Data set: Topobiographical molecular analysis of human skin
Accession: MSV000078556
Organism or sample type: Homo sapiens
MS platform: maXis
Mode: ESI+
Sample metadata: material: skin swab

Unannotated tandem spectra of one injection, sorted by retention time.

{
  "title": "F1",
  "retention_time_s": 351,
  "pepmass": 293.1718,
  "peaks": [[153.0294, 100], [98.9819, 19], [154.0355, 13], [155.1035, 12], [177.0922, 9], [251.0454, 8], [177.1776, 6], [274.0771, 6], [116.9973, 6], [175.1010, 5], [165.1673, 5], [272.1551, 5], [277.1468, 5], [183.1040, 5], [151.0806, 4], [171.0392, 4], [235.1637, 4], [109.0988, 4], [137.0950, 4], [168.0595, 4], [273.1859, 4], [131.0865, 4]]
}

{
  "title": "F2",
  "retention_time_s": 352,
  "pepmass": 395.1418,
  "peaks": [[145.1207, 100], [251.0455, 50], [146.1248, 18], [337.1039, 13], [105.0343, 13], [278.0641, 13], [195.1186, 11], [393.2699, 10], [252.0428, 9], [177.0869, 9], [237.1066, 9], [340.1048, 8], [354.2103, 8], [374.3502, 8], [153.0713, 8], [228.1344, 8], [155.0727, 8], [273.1775, 8], [133.1018, 7], [145.0486, 7], [333.1450, 7], [239.1130, 7]]
}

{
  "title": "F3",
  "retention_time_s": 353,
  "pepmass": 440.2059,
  "peaks": [[177.0898, 100], [105.0318, 20], [301.1631, 17], [178.0938, 12], [101.0580, 10], [302.1644, 4], [377.1924, 3], [105.0716, 3], [123.0431, 3], [378.1873, 2], [178.1262, 2], [348.1188, 2], [268.1562, 2]]
}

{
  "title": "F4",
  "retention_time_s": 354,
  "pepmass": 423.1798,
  "peaks": [[177.0894, 100], [178.0921, 30], [105.0341, 22], [301.1605, 17], [302.1656, 16], [365.1356, 14], [101.0572, 11], [251.0446, 11], [265.2505, 9], [326.2762, 7], [366.1368, 7], [125.1036, 7], [377.1913, 6], [349.2177, 6], [141.1186, 5], [246.1644, 5], [76.0742, 5], [106.0726, 5], [253.2551, 5], [303.1038, 5], [335.1906, 5], [367.2500, 5]]
}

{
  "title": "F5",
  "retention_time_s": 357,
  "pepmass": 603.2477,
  "peaks": [[365.1336, 100], [153.0299, 90], [293.1849, 76], [315.1675, 71], [261.1090, 70], [587.3013, 54], [337.0868, 38], [331.0149, 26], [255.1519, 24], [490.2415, 21], [455.8103, 19], [262.1114, 18], [227.1357, 18], [464.7462, 17], [306.6867, 16], [308.2276, 16], [326.0204, 16], [121.1046, 16], [157.1021, 16], [233.0829, 16], [335.1509, 16], [377.1969, 16]]
}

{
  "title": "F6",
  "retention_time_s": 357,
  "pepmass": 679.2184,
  "peaks": [[337.1028, 100], [365.1335, 84], [338.1066, 23], [366.1354, 15], [150.0608, 7], [367.1404, 6], [571.3083, 5], [161.1322, 4], [444.3170, 4], [208.1113, 4], [555.2961, 4], [114.0961, 4], [119.0827, 4], [204.1125, 4], [505.3004, 4], [536.3134, 4], [161.0944, 4], [335.2169, 4], [542.2832, 4], [676.9006, 4], [109.0646, 4], [206.0485, 4]]
}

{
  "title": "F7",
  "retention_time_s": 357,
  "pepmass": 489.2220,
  "peaks": [[473.2739, 100], [177.0875, 78], [469.3092, 66], [295.1819, 49], [401.2201, 49], [474.2774, 46], [410.7015, 36], [295.2260, 35], [487.3260, 34], [379.2078, 33], [142.0745, 30], [166.9967, 30], [135.1119, 29], [365.1411, 29], [112.0434, 28], [165.0856, 28], [372.2416, 28], [435.0551, 28], [105.0326, 27], [186.1051, 27], [285.1885, 27], [293.2140, 27]]
}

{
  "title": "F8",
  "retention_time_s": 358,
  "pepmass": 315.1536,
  "peaks": [[149.0578, 100], [175.0088, 24], [150.0613, 18], [105.0319, 12], [149.1344, 11], [313.1808, 8], [226.0912, 7], [157.0847, 7], [167.1021, 7], [184.1386, 7], [281.1128, 6], [294.1816, 5], [109.0999, 5], [155.1406, 5], [289.0584, 5], [190.1601, 5], [296.2962, 5], [139.0058, 5], [153.1280, 5], [250.1453, 5], [295.0279, 5], [147.1149, 4]]
}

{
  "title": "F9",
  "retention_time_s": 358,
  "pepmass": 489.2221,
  "peaks": [[473.2682, 100], [487.2247, 35], [295.1881, 28], [179.1352, 27], [474.2733, 26], [133.0675, 25], [197.0090, 25], [425.2279, 25], [451.1616, 25], [159.1146, 24], [179.0722, 24], [314.1971, 24], [382.2622, 24], [383.2191, 24], [419.2674, 24], [469.3781, 24], [111.0418, 23], [177.1009, 23], [199.0149, 23], [201.1663, 23], [211.0471, 23], [269.1525, 23]]
}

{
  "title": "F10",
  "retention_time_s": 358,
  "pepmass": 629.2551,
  "peaks": [[337.1035, 100], [338.1049, 22], [339.1065, 12], [315.1638, 12], [163.0722, 11], [105.0308, 10], [627.3987, 10], [619.4031, 9], [359.1791, 8], [154.0372, 7], [171.0964, 6], [117.0822, 5], [143.1062, 5], [326.2072, 5], [435.1990, 5], [301.7281, 5], [321.2385, 5], [581.2477, 5], [625.7544, 5], [207.1030, 5], [368.7592, 5], [437.2503, 5]]
}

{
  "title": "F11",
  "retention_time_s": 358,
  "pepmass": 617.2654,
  "peaks": [[379.1240, 100], [337.0971, 77], [283.1599, 69], [331.2139, 69], [242.9715, 64], [276.1349, 64], [353.2794, 64], [377.2076, 64], [353.1935, 62], [614.3728, 62], [105.0339, 59], [164.1494, 59], [263.1392, 59], [325.1631, 59], [336.2223, 59], [528.4096, 59], [129.0888, 56], [157.0996, 56], [261.1104, 56], [276.1581, 56], [337.2361, 56], [513.8095, 56]]
}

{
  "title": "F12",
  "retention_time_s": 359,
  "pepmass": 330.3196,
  "peaks": [[149.0587, 100], [312.3238, 82], [313.3267, 25], [105.0317, 16], [150.0618, 14], [294.3140, 12], [177.0900, 7], [282.3123, 7], [328.0824, 6], [123.1156, 5], [253.2152, 4], [295.3179, 4], [201.1116, 4], [314.3344, 4], [231.2317, 4], [139.1056, 3], [277.2921, 3], [309.1634, 3], [257.1903, 3], [323.1688, 3], [102.0530, 3], [146.9956, 3]]
}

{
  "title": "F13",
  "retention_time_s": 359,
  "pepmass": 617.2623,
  "peaks": [[325.1375, 100], [337.1059, 69], [315.1664, 63], [321.1149, 61], [615.2678, 56], [159.1018, 52], [133.0834, 50], [119.0869, 48], [335.1956, 48], [163.0734, 44], [269.2435, 44], [276.1643, 44], [299.2601, 44], [377.2058, 44], [247.0573, 43], [277.1762, 43], [333.1617, 43], [402.2355, 43], [148.8454, 41], [283.1930, 41], [322.1260, 41], [326.1457, 41]]
}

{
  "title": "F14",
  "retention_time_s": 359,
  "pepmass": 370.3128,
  "peaks": [[353.2639, 100], [106.0885, 52], [309.2733, 42], [295.0241, 34], [183.1369, 27], [141.1249, 26], [212.0618, 26], [286.0945, 25], [155.1395, 24], [249.2622, 23], [331.1845, 23], [121.1013, 22], [157.0396, 22], [240.9425, 22], [333.1303, 22], [131.0841, 21], [211.0977, 21], [247.0854, 21], [310.2776, 21], [350.2921, 21], [181.1612, 20], [307.2542, 20]]
}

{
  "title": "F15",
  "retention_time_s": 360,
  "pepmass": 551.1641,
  "peaks": [[149.0588, 100], [193.0841, 58], [105.0324, 33], [341.1014, 23], [261.1057, 20], [106.0345, 15], [150.0605, 13], [194.0872, 11], [239.1990, 6], [397.2844, 6], [295.0789, 5], [177.0891, 5], [221.1409, 5], [149.0857, 5], [155.0058, 5], [239.1294, 5], [385.1306, 5], [399.2149, 5], [183.0232, 5], [191.1317, 5], [293.0912, 5], [342.1038, 5]]
}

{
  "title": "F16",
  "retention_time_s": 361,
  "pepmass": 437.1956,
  "peaks": [[177.0898, 100], [115.0745, 24], [105.0326, 17], [315.1775, 12], [178.0929, 12], [377.1917, 9], [106.0354, 3], [316.1777, 3], [378.2036, 3], [123.0416, 3]]
}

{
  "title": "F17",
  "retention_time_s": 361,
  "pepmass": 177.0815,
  "peaks": [[105.0325, 100], [123.0433, 21], [106.0353, 12], [107.0382, 3], [130.8271, 2]]
}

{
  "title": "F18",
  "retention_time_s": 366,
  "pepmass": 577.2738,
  "peaks": [[177.0897, 100], [105.0319, 33], [178.0935, 12], [111.0431, 10], [377.1945, 9], [255.1575, 7], [123.0429, 5], [201.1086, 5], [365.1357, 4], [179.0966, 3], [119.0832, 2], [401.2168, 2], [505.2411, 2], [106.0359, 2]]
}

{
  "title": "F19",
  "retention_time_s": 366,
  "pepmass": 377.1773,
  "peaks": [[177.0902, 100], [105.0311, 39], [183.0995, 25], [255.1572, 13], [202.1147, 12], [111.0427, 12], [178.0945, 11], [106.0330, 7], [201.1085, 7], [195.0951, 5], [135.0401, 5], [179.0972, 5], [129.0535, 4], [137.0925, 4], [153.0885, 4], [191.1741, 4], [219.1320, 4], [184.1033, 4], [163.0735, 4], [338.3470, 4], [361.2547, 3], [123.0422, 3]]
}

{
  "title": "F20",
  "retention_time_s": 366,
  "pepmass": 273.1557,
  "peaks": [[201.1118, 100], [183.1003, 91], [111.0415, 62], [271.1886, 57], [129.0505, 40], [202.1170, 38], [257.2496, 32], [112.0461, 26], [101.0604, 21], [123.1124, 17], [135.1163, 16], [141.0217, 16], [255.1633, 16]]
}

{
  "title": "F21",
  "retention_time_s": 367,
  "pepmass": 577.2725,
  "peaks": [[177.0888, 100], [105.0324, 31], [163.0730, 27], [365.1327, 14], [362.1229, 12], [318.1388, 11], [183.0770, 11], [407.7249, 10], [101.0572, 10], [132.1127, 10], [291.1949, 10], [310.1326, 10], [317.1342, 10], [327.2526, 10], [115.0878, 9], [383.2108, 9], [164.0729, 9], [208.1427, 9], [277.2227, 9], [321.2453, 9], [123.0419, 8], [465.2302, 8]]
}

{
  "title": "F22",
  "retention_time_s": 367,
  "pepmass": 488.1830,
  "peaks": [[317.1318, 100], [457.1731, 20], [275.0785, 17], [320.1364, 16], [177.0892, 16], [257.0681, 12], [105.0331, 10], [318.1350, 7], [319.1297, 7], [123.0427, 6], [226.0840, 6], [458.1756, 5], [163.0736, 5], [338.0402, 5], [385.1183, 5], [293.0858, 4], [379.1065, 3], [106.0384, 3], [167.0000, 3], [329.1291, 3], [273.1692, 3], [459.1853, 3]]
}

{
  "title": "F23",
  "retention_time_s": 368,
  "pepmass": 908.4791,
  "peaks": [[201.1111, 100], [273.1679, 47], [111.0432, 35], [801.4317, 30], [873.4861, 29], [129.0533, 27], [401.2157, 23], [891.4976, 21], [473.2735, 19], [255.1591, 17], [874.4905, 16], [101.0589, 14], [892.5018, 14], [601.3215, 14], [274.1740, 12], [802.4283, 11], [673.3790, 11], [183.1004, 10], [202.1130, 10], [602.3280, 9], [474.2732, 8], [441.2047, 7]]
}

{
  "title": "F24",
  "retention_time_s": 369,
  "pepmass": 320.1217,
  "peaks": [[275.0747, 100], [257.0685, 83], [177.0913, 71], [279.1527, 66], [201.1121, 50], [318.1314, 47], [141.0195, 45], [167.0003, 45], [203.0211, 45], [301.1411, 45], [247.0668, 43], [179.1044, 41], [199.1354, 41], [293.0850, 41], [111.0417, 40], [281.2660, 40], [105.0309, 38], [184.0521, 38], [207.0943, 38], [213.0807, 38], [290.1443, 38], [125.1303, 36]]
}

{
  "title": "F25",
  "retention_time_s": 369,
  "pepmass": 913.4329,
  "peaks": [[273.1682, 100], [442.2029, 71], [695.3571, 68], [771.2374, 66], [441.2055, 55], [473.2766, 55], [299.1330, 52], [288.1699, 50], [129.0544, 46], [539.3100, 46], [205.0992, 45], [442.2363, 45], [841.3995, 45], [846.6103, 45], [107.0845, 43], [354.1878, 43], [560.2635, 43], [269.1621, 41], [495.2556, 41], [613.2739, 41], [642.3181, 41], [135.1141, 39]]
}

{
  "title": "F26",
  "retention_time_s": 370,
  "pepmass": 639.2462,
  "peaks": [[637.2623, 100], [637.3184, 94], [365.1351, 28], [337.1007, 23], [338.1026, 21], [177.0912, 11], [105.0337, 10], [135.0794, 9], [137.0949, 9], [175.0773, 9], [196.0027, 9], [311.2001, 9], [133.0881, 9], [147.0367, 9], [341.2081, 8], [604.3165, 8], [626.0474, 8], [229.1927, 8], [307.2010, 8], [390.2800, 8], [462.1009, 8], [579.2598, 8]]
}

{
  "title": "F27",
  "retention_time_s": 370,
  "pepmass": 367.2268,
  "peaks": [[365.1348, 100], [243.0966, 3]]
}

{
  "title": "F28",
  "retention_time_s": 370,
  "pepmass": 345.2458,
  "peaks": [[163.0742, 100], [105.0323, 37], [129.0533, 23], [255.1917, 14], [164.0772, 13], [111.0430, 10], [101.0585, 8], [106.0361, 6], [147.0618, 6], [201.1136, 3], [127.1468, 3], [291.2674, 3], [328.0794, 2], [132.0626, 2], [209.0674, 2], [142.0745, 2], [172.1173, 2], [255.0397, 2], [345.2483, 2]]
}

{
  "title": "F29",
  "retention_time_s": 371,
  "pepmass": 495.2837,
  "peaks": [[273.1678, 100], [337.1347, 31], [477.2892, 21], [274.1714, 18], [265.1214, 15], [137.0348, 15], [265.0810, 15], [111.0447, 14], [101.0607, 11], [183.1087, 10], [239.1376, 10], [301.1377, 10], [397.3186, 9], [355.2364, 9], [179.9592, 9], [255.1667, 9], [319.1942, 9], [184.1034, 8], [285.2815, 8], [338.1717, 8], [348.1783, 8], [472.7394, 8]]
}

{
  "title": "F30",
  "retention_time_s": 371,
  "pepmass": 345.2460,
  "peaks": [[163.0740, 100], [105.0323, 63], [129.0528, 32], [255.1942, 24], [164.0761, 18], [106.0354, 15], [111.0436, 12], [101.0591, 11], [256.2027, 8], [130.0576, 7], [127.1450, 6], [343.2197, 5], [273.2103, 5], [107.0331, 4], [112.0430, 4], [135.0425, 4], [145.0569, 4], [164.0118, 4], [328.2642, 4], [107.1483, 4], [147.0590, 4], [189.0075, 4]]
}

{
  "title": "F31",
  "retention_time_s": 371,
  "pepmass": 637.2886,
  "peaks": [[337.1023, 100], [338.1017, 32], [337.2018, 23], [365.1284, 20], [105.0303, 14], [319.1948, 12], [231.1472, 10], [355.2104, 10], [410.7255, 10], [455.2474, 10], [617.3333, 10], [227.1236, 9], [322.2404, 9], [393.3654, 9], [400.2565, 9], [487.2700, 9], [114.1003, 9], [273.1587, 9], [279.2357, 9], [335.1803, 9], [343.1402, 9], [353.2401, 9]]
}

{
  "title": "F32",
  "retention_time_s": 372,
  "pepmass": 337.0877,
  "peaks": [[335.1224, 100], [177.0860, 25], [150.0875, 19], [166.1704, 18], [105.0350, 16], [115.1497, 16], [331.2137, 15], [109.0998, 15], [317.3270, 15], [297.0700, 14], [138.9870, 13], [150.0632, 13], [151.0756, 13], [163.0736, 13], [232.9675, 13], [247.8331, 13], [257.2464, 13], [319.1944, 13], [322.3261, 13], [113.9729, 13], [150.0315, 13], [226.2166, 13]]
}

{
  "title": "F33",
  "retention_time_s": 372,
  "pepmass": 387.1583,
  "peaks": [[177.0886, 100], [123.0434, 20], [178.0926, 20], [263.1279, 20], [111.0417, 17], [105.0304, 16], [385.2589, 14], [95.0882, 11], [363.2438, 11], [353.1372, 10], [163.0711, 10], [300.1448, 10], [201.0196, 9], [321.8515, 9], [106.0369, 9], [151.1098, 9], [197.0200, 9], [335.1657, 9], [360.2904, 9], [371.3022, 9], [148.0824, 9], [175.0247, 9]]
}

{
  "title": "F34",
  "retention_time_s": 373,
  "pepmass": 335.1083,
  "peaks": [[150.0612, 100], [149.0592, 69], [105.0350, 54], [217.0822, 41], [235.0934, 31], [147.0029, 30], [160.9959, 29], [261.0758, 29], [297.1797, 29], [333.3315, 28], [177.1220, 27], [333.2010, 27], [149.0202, 26], [221.0759, 26], [274.1001, 26], [91.0511, 24], [171.0469, 24], [171.9843, 24], [201.1154, 24], [205.1220, 24], [237.1158, 24], [239.0362, 24]]
}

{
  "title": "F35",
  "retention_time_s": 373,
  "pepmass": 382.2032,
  "peaks": [[177.0891, 100], [105.0315, 22], [243.1568, 18], [178.0908, 17], [171.0989, 11], [101.0613, 9], [192.0537, 7], [299.0505, 7], [167.1766, 7], [205.1875, 7], [236.0669, 7], [123.1125, 6], [244.1566, 6], [193.2016, 6], [129.0524, 6], [265.2072, 6], [115.1156, 6], [251.0862, 6], [263.2390, 6], [355.2513, 6], [380.3209, 6], [251.1871, 5]]
}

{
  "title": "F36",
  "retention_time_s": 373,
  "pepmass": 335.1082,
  "peaks": [[149.0584, 100], [105.0335, 61], [150.0625, 53], [333.3351, 29], [332.3351, 24], [152.0644, 23], [143.0048, 22], [221.1172, 21], [299.0229, 21], [182.9866, 20], [248.0834, 20], [123.0485, 19], [318.3122, 19], [319.2458, 19], [190.1682, 18], [193.1186, 18], [297.0938, 18], [307.1950, 18], [161.1371, 17], [217.0787, 17], [228.1704, 17], [273.0280, 17]]
}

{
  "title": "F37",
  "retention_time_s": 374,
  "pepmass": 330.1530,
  "peaks": [[149.0586, 100], [149.0234, 30], [105.0323, 14], [205.0882, 13], [177.0863, 10], [122.0295, 6], [150.0605, 6], [91.0532, 5], [287.2829, 5], [135.1164, 5], [211.1653, 5], [151.1013, 4], [206.0928, 4], [145.9417, 4], [227.9692, 4], [239.0699, 4], [118.0564, 4], [197.1428, 4], [257.0724, 4], [293.2001, 4], [305.1818, 4], [314.0840, 4]]
}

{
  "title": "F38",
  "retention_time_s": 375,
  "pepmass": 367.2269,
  "peaks": [[365.1345, 100], [243.0996, 3], [353.2455, 2], [261.1400, 2]]
}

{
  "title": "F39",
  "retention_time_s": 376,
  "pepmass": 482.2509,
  "peaks": [[143.1052, 100], [177.0895, 35], [105.0314, 12], [144.1089, 10], [113.0951, 8], [343.2132, 6], [201.1134, 5], [101.0573, 5], [395.2002, 4], [123.0431, 4], [145.1113, 4], [299.0590, 4], [479.2719, 4], [195.1492, 3], [142.1171, 3], [306.1437, 3], [135.0813, 3], [150.9779, 3], [161.0968, 3], [392.2110, 3], [465.2595, 3], [479.2335, 3]]
}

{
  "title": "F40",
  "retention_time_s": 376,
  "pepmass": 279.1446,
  "peaks": [[149.0221, 100], [121.0273, 12], [150.0244, 12], [167.0306, 2], [263.2312, 2]]
}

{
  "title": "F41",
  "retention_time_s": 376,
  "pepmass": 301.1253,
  "peaks": [[177.0887, 100], [105.0312, 41], [266.9983, 26], [276.2538, 26], [299.0562, 25], [231.1291, 23], [299.2534, 18], [204.9780, 18], [113.0557, 17], [285.2345, 17], [221.0908, 16], [239.2391, 16], [282.0402, 16], [286.2831, 16], [123.0431, 16], [133.0835, 16], [169.0972, 16], [171.0495, 16], [178.0944, 16], [230.0905, 16], [245.0700, 16], [102.8842, 15]]
}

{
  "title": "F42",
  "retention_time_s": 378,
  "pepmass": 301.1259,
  "peaks": [[299.0582, 100], [177.0881, 85], [105.0313, 64], [285.2713, 58], [281.0443, 57], [178.0911, 45], [197.0032, 43], [215.0516, 38], [258.2456, 35], [247.2480, 27], [283.0526, 27], [235.8439, 26], [243.1108, 26], [281.1559, 26], [177.1643, 25], [200.9744, 25], [227.0186, 25], [116.0603, 24], [264.0719, 24], [274.1593, 24], [145.0712, 23], [207.8617, 23]]
}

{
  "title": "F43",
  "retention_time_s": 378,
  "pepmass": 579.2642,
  "peaks": [[301.1387, 100], [302.1439, 25], [177.0874, 12], [371.2339, 11], [279.1532, 10], [367.2408, 9], [415.2354, 8], [227.1291, 8], [541.3309, 7], [149.0590, 7], [372.2394, 5], [349.1618, 5], [576.2817, 5], [365.1334, 4], [123.0397, 4], [149.0226, 4], [291.0797, 4], [416.2284, 4], [111.0438, 3], [105.0319, 3], [245.1393, 3], [299.1639, 3]]
}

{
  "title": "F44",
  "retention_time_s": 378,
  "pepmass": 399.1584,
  "peaks": [[177.0902, 100], [105.0308, 26], [397.2867, 15], [353.2400, 12], [277.1442, 10], [252.1016, 10], [302.1429, 9], [299.1561, 9], [111.0417, 8], [379.2824, 8], [397.1972, 8], [132.1128, 8], [205.0789, 8], [227.1055, 8], [227.1475, 8], [321.0993, 8], [334.9946, 8], [380.1773, 8], [175.1430, 7], [228.1284, 7], [237.1280, 7], [247.2012, 7]]
}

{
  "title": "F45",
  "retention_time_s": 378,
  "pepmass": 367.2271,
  "peaks": [[365.1344, 100], [353.2410, 4], [365.3479, 4], [309.2762, 4], [195.1269, 3], [243.0951, 3], [233.0979, 3], [207.0656, 2], [269.0284, 2], [329.7065, 2], [226.2853, 2], [257.1958, 2], [177.0864, 2], [163.0787, 2], [275.1906, 2], [295.1905, 2], [193.0772, 2], [244.0997, 2]]
}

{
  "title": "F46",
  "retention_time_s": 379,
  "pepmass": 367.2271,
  "peaks": [[365.1339, 100], [243.0945, 4]]
}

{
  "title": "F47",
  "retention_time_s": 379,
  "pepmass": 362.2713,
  "peaks": [[255.1935, 100], [163.0735, 88], [129.0526, 58], [273.2051, 28], [105.0323, 26], [256.1982, 15], [111.0421, 14], [147.0652, 11], [327.2500, 8], [164.0765, 8], [101.0582, 7], [130.0574, 6], [274.2068, 6], [201.1117, 6], [319.2214, 5], [321.1046, 5], [127.1527, 5], [112.0468, 4], [275.2126, 4], [320.2232, 3], [345.2614, 3], [346.2726, 3]]
}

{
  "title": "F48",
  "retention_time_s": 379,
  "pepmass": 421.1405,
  "peaks": [[341.2649, 100], [342.2625, 46], [401.2171, 35], [227.1949, 28], [121.0978, 22], [142.0079, 20], [152.1134, 20], [215.1855, 20], [321.6800, 19], [349.2249, 19], [387.2455, 19], [417.2784, 19], [133.0834, 18], [178.1022, 18], [241.1636, 18], [257.2285, 18], [382.1994, 18], [407.3314, 18], [105.0695, 17], [111.1149, 17], [261.1045, 17], [317.1142, 17]]
}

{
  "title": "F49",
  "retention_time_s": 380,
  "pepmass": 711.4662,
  "peaks": [[367.2431, 100], [365.1333, 69], [366.1359, 36], [368.2458, 31], [336.3065, 9], [367.1305, 8], [396.1617, 8], [353.2425, 8], [274.0998, 7], [296.0802, 7], [411.2772, 6], [577.3325, 6], [151.0926, 6], [346.2737, 6], [505.3503, 6], [147.1113, 6], [175.1481, 6], [188.1255, 6], [239.0513, 6], [291.2321, 6], [372.2870, 6], [601.3870, 6]]
}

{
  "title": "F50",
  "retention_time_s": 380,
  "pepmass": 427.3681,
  "peaks": [[324.3249, 100], [325.3275, 22], [177.0896, 2]]
}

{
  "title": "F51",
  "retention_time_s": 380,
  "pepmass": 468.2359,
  "peaks": [[177.0897, 100], [129.0894, 39], [105.0324, 21], [178.0910, 17], [329.1938, 16], [377.1932, 14], [330.1973, 6], [378.1957, 5], [149.0565, 4], [130.0966, 4], [390.1991, 3], [451.2281, 3], [349.1674, 2], [218.0385, 2], [279.2355, 2], [451.3636, 2], [123.1177, 2], [195.0185, 2], [329.1541, 2], [450.3631, 2], [137.1297, 2], [179.0914, 2]]
}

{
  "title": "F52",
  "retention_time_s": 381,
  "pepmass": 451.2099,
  "peaks": [[177.0893, 100], [129.0899, 52], [105.0331, 27], [329.1947, 20], [212.0444, 18], [377.1961, 15], [178.0951, 13], [451.2158, 13], [121.0628, 12], [123.0418, 9], [373.1983, 9], [130.0943, 8], [195.0962, 8], [123.0881, 8], [261.1109, 8], [261.1802, 8], [331.2387, 8], [106.0295, 8], [179.0932, 8], [241.2110, 8], [258.9853, 8], [413.2714, 8]]
}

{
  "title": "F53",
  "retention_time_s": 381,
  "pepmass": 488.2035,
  "peaks": [[149.0583, 100], [177.0892, 53], [105.0321, 34], [349.1641, 27], [150.0619, 10], [350.1641, 8], [106.0369, 5], [178.0908, 5], [449.7938, 4], [419.1727, 4], [261.1848, 4], [227.1773, 4], [221.1467, 3], [240.9888, 3], [442.1949, 3], [190.1270, 3], [453.3675, 3], [295.0617, 3], [319.2848, 3], [179.0943, 3], [224.1698, 3], [281.2458, 3]]
}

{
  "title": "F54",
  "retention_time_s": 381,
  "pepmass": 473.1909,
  "peaks": [[149.0581, 100], [177.0892, 52], [105.0330, 30], [349.1638, 17], [178.0928, 13], [172.1140, 11], [319.2848, 10], [150.0594, 10], [109.0997, 8], [107.0391, 8], [471.2315, 7], [301.1340, 7], [350.1470, 7], [141.0713, 6], [173.1084, 6], [177.1589, 6], [348.2522, 6], [245.1329, 6], [298.2257, 6], [239.1128, 6], [262.1143, 6], [277.1564, 6]]
}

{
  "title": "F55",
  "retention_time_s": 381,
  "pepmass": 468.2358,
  "peaks": [[177.0891, 100], [149.0580, 74], [105.0316, 52], [311.1116, 21], [129.0903, 21], [178.0961, 17], [212.0484, 17], [329.1878, 13], [451.2748, 13], [403.1731, 12], [284.1019, 11], [216.1579, 10], [349.1620, 10], [452.2749, 9], [201.1595, 9], [187.1441, 8], [174.0789, 8], [173.1497, 8], [404.1757, 8], [422.2316, 8], [113.0451, 8], [278.0077, 8]]
}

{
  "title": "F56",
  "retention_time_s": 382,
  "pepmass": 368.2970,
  "peaks": [[106.0849, 100], [366.1357, 50], [307.2647, 32], [345.2077, 17], [350.3015, 14], [365.1322, 11], [324.3249, 9], [327.1985, 8], [142.0818, 7], [352.3118, 7], [328.1942, 6], [111.0835, 5], [105.0328, 5], [153.0917, 5], [229.0872, 5], [231.1773, 5], [282.0900, 5], [107.0894, 5], [336.2583, 5], [366.2393, 5], [93.0673, 5], [131.1023, 5]]
}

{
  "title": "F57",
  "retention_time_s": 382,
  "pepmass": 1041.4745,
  "peaks": [[695.3519, 100], [201.1092, 93], [1037.5575, 77], [495.2527, 66], [769.3666, 60], [1038.5764, 55], [569.2562, 49], [641.3148, 49], [273.1677, 48], [643.3103, 46], [824.4232, 46], [496.2604, 45], [895.4716, 44], [1001.5212, 44], [274.1747, 43], [601.3170, 43], [841.4045, 43], [441.2124, 39], [823.4179, 35], [335.1619, 32], [602.3090, 32], [430.9039, 31]]
}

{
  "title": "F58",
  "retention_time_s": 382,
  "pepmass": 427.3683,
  "peaks": [[324.3236, 100], [177.0887, 21], [325.3278, 19], [105.0288, 16], [325.9805, 11], [133.0880, 10], [233.1235, 10], [165.0726, 10], [177.0636, 9], [295.1949, 9], [319.6863, 9], [344.2715, 9], [389.1023, 9], [420.7336, 9], [425.2949, 9], [123.1124, 8], [191.1826, 8], [196.1223, 8], [131.1069, 8], [149.0540, 8], [258.2468, 8], [389.2465, 8]]
}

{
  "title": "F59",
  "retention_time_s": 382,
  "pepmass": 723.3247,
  "peaks": [[177.0898, 100], [401.2149, 52], [377.1942, 51], [201.1112, 51], [577.2990, 41], [529.2631, 21], [105.0325, 20], [111.0430, 19], [578.3024, 16], [705.3471, 11], [402.2184, 11], [378.1978, 11], [178.0934, 9], [129.0533, 9], [601.3204, 9], [273.1673, 7], [101.0588, 5], [183.1001, 5], [123.0424, 5], [530.2674, 5], [706.3497, 5], [202.1147, 4]]
}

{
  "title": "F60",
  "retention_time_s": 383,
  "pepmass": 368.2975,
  "peaks": [[106.0849, 100], [366.1357, 76], [307.2610, 66], [324.3236, 36], [325.3302, 24], [308.2643, 22], [345.2098, 22], [350.3149, 22], [346.2061, 21], [179.0960, 18], [95.0816, 16], [256.1520, 16], [154.0568, 16], [201.1125, 16], [227.0815, 16], [243.1015, 16], [249.1399, 16], [327.1998, 15], [131.1057, 14], [143.0809, 14], [147.1210, 14], [156.0965, 14]]
}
